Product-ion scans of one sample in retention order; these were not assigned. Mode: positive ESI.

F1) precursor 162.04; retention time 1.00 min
{"peak_mz": [85.0826],
 "ab": [100.0]}

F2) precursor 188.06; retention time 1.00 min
{"peak_mz": [119.9971],
 "ab": [100.0]}

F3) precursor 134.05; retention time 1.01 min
{"peak_mz": [134.0153],
 "ab": [100.0]}

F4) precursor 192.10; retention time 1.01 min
{"peak_mz": [192.0426,192.0791],
 "ab": [74.6,100.0]}

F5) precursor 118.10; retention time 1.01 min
{"peak_mz": [58.0652,58.9519,59.0701],
 "ab": [37.2,50.0,100.0]}

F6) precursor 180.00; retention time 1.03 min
{"peak_mz": [180.0695,180.0782],
 "ab": [50.0,100.0]}

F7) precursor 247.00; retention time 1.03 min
{"peak_mz": [186.9180],
 "ab": [100.0]}

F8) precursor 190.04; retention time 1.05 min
{"peak_mz": [85.0833],
 "ab": [100.0]}

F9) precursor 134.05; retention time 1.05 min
{"peak_mz": [71.0660],
 "ab": [100.0]}

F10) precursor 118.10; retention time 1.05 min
{"peak_mz": [56.0495,57.8896,58.0648,59.0725],
 "ab": [2.6,1.8,100.0,26.7]}

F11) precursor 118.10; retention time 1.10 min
{"peak_mz": [56.0491,58.0649,59.0726,72.0806],
 "ab": [3.2,100.0,31.6,4.0]}

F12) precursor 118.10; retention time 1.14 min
{"peak_mz": [56.0492,58.0650,59.0728,70.0653,72.0801],
 "ab": [2.7,100.0,30.4,1.0,6.2]}

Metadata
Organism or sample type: Mus musculus
Instrument: ABI Sciex 5600 TripleTOF
Material: serum
Treatment: none (chow diet)
Genotype: Ahr knockout (Ahr-/-)
Sample: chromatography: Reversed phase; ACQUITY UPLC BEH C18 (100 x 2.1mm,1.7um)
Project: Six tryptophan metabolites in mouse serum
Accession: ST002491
